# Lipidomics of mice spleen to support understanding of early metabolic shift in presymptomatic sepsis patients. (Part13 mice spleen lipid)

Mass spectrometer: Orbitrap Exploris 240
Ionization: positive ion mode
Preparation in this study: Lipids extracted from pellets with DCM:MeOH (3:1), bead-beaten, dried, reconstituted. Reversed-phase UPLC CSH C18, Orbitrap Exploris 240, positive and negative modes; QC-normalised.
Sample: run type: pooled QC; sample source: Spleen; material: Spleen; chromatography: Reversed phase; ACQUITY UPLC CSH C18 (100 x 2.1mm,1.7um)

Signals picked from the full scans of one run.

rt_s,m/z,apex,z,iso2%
186,779.211,1.0e6,-,-
186,637.468,8.6e5,2,-
186,806.244,5.2e5,-,-
186,582.207,1.8e6,1,-
186,653.124,1.2e6,1,48
186,780.209,8.6e5,-,-
187,792.191,1.4e6,1,55
187,820.221,8.1e5,-,-
187,559.131,6.1e5,-,-
187,822.221,5.6e5,-,-
187,729.122,1.1e6,1,52
187,994.490,6.8e5,-,-
187,615.456,6.6e5,2,-
188,764.159,5.7e6,1,56
188,427.290,5.5e5,1,-
189,762.569,5.0e5,-,-
189,801.576,7.0e6,1,13
189,739.606,5.6e6,1,-
189,557.443,5.0e6,2,-
189,443.268,3.2e6,1,-
189,741.641,3.2e6,-,-
189,769.575,2.5e6,1,-
189,736.597,2.4e6,-,-
189,341.305,2.2e6,1,-
189,763.566,2.2e6,1,14
189,840.157,2.2e6,1,61
189,818.566,1.3e6,1,-
189,397.272,1.3e6,-,-
189,741.579,1.2e6,-,-
189,770.535,1.1e6,1,-
189,791.549,8.9e5,1,-
189,461.241,7.4e5,-,-
189,459.240,7.0e5,-,-
189,760.647,6.8e5,1,-
189,785.599,6.6e5,1,-
189,768.578,5.8e5,-,-
190,359.316,2.9e6,1,-
190,371.241,7.1e5,-,-
190,464.162,6.7e5,-,-
190,376.342,5.2e5,-,-
190,593.442,4.9e5,2,-
190,503.328,4.7e5,-,-
191,447.099,3.9e6,-,-
191,373.081,1.9e6,1,19
191,746.596,1.8e6,-,-
191,357.049,1.8e6,1,15
191,449.097,9.2e5,1,-
191,705.193,5.3e5,-,-
191,704.192,4.9e5,-,-
191,655.102,4.9e5,-,-
191,706.170,1.5e6,1,48
191,695.097,8.1e5,1,44
191,525.130,5.4e5,-,-
191,769.669,5.1e5,-,-
192,658.226,3.7e6,1,19
192,431.068,2.2e6,-,-
192,770.667,2.0e6,1,-
192,718.171,1.3e6,1,52
192,798.700,1.1e6,1,-
193,642.174,6.5e6,-,-
193,643.175,4.5e6,1,31
193,597.116,4.0e6,1,43
193,579.105,2.6e6,1,47
193,656.191,1.2e6,1,-
193,360.363,6.4e5,-,-
194,564.251,3.0e6,1,36
194,543.133,1.7e6,1,43
194,203.086,1.6e6,-,-
194,536.220,1.2e6,-,-
194,281.053,9.5e5,-,-
194,527.160,8.3e5,-,-
194,571.429,6.4e5,-,-
194,207.035,5.9e5,-,-
194,465.128,4.8e5,-,-
195,359.029,3.2e6,1,17
195,672.219,2.0e6,1,57
195,651.102,1.5e6,-,-
195,462.147,1.1e6,-,-
195,341.019,8.3e5,-,-
195,548.221,5.9e5,-,-
195,635.128,3.1e6,1,44
195,595.134,2.9e6,1,-
195,523.096,2.4e6,1,-
195,686.235,2.3e6,1,-
195,976.533,8.3e5,1,-
195,563.074,5.9e5,-,-
195,413.266,5.8e5,-,-
195,279.159,4.8e5,-,-
196,537.148,4.4e6,-,-
196,391.284,3.5e6,1,-
196,575.105,2.3e6,1,42
196,464.374,2.2e6,1,-
196,536.165,1.0e6,-,-
196,436.342,8.6e5,-,-
196,579.196,6.5e5,-,-
197,582.207,5.3e6,1,42
197,415.037,4.3e6,1,23
197,559.131,2.5e6,1,32
197,580.194,8.7e5,1,-
197,834.274,8.6e5,1,59
197,489.055,5.4e5,-,-
197,596.223,2.5e6,1,36
197,505.086,1.7e6,1,-
197,552.161,1.2e6,-,-
198,431.068,3.0e6,1,26
198,684.257,2.5e6,1,44
198,672.242,2.0e6,1,16
198,643.211,1.2e6,1,-
198,642.210,9.9e5,-,-
198,806.243,9.2e5,-,-
198,241.074,9.0e5,-,-
198,807.244,7.9e5,1,37
198,553.161,7.8e5,-,-
198,718.191,5.0e5,1,-
198,628.127,4.8e5,-,-
199,688.162,4.1e6,1,53
199,633.150,3.1e6,1,35
199,649.124,2.8e6,1,52
199,764.159,2.5e6,1,50
199,653.124,1.1e6,1,38
199,671.135,8.1e5,1,49
199,716.193,7.3e5,-,-
199,792.190,7.0e5,1,75
199,729.122,6.1e5,1,69
199,717.194,5.5e5,-,-
200,388.342,5.8e5,-,-
200,444.405,6.3e6,1,5
200,259.190,3.2e6,1,-
200,430.389,3.1e6,1,4
200,840.157,2.7e6,1,73
200,409.271,1.9e6,1,-
200,241.180,7.3e5,-,-
200,763.605,6.3e5,-,-
201,868.188,1.4e6,1,58
201,896.220,1.1e6,1,67
202,690.142,1.6e6,-,-
202,691.139,1.2e6,-,-
202,692.137,1.1e6,1,15
202,588.447,5.0e5,1,-
204,524.130,1.7e6,1,34
204,806.243,1.0e6,1,52
204,778.211,5.1e6,1,61
204,452.446,1.0e6,1,-
204,582.171,5.2e5,1,34
204,598.112,4.7e5,-,-
206,506.209,2.0e6,1,26
206,499.107,1.5e6,1,25
206,483.134,5.7e5,1,-
206,299.062,6.5e6,-,-
206,633.149,3.6e6,1,-
206,461.151,3.6e6,1,27
206,298.082,3.0e6,-,-
206,281.051,2.1e6,1,14
206,482.173,1.8e6,1,-
206,299.078,1.7e6,1,-
206,239.095,1.4e6,-,-
206,221.084,1.4e6,-,-
206,300.061,1.3e6,-,-
206,375.096,8.2e5,-,-
207,670.242,5.5e6,1,-
207,684.257,4.7e6,1,29
207,649.124,3.2e6,1,-
207,447.099,2.2e6,1,-
207,415.037,1.5e6,1,24
207,301.058,9.0e5,-,-
207,642.209,6.5e5,1,-
207,610.184,4.7e5,-,-
208,723.588,6.7e6,1,13
208,362.298,5.1e6,2,-
208,429.089,5.0e6,1,25
208,202.078,3.6e6,1,-
208,503.107,3.4e6,1,32
208,563.074,1.6e6,1,33
208,203.086,6.6e5,-,-
208,651.101,5.6e6,1,41
208,672.218,4.9e6,1,42
208,686.234,3.0e6,1,37
208,523.096,2.7e6,1,38
208,640.231,1.5e6,1,-
208,579.105,1.4e6,1,39
208,475.004,8.9e5,1,-
208,566.176,7.4e5,1,-
208,697.099,5.4e5,1,32
209,674.286,6.5e5,1,-
210,688.162,1.9e6,1,-
210,671.135,1.2e6,1,49
210,716.193,1.1e6,1,-
211,781.210,1.3e6,-,-
211,653.126,1.0e6,1,46
211,512.467,5.9e5,-,-
212,806.243,8.4e5,-,-
212,558.406,5.4e5,1,-
212,690.140,4.9e6,1,50
212,746.203,9.0e5,1,45
212,718.169,8.5e5,1,54
213,834.274,5.3e5,1,69
213,896.220,4.7e5,-,-
214,546.407,2.8e6,1,-
214,473.318,1.2e6,-,-
214,631.195,2.3e6,1,-
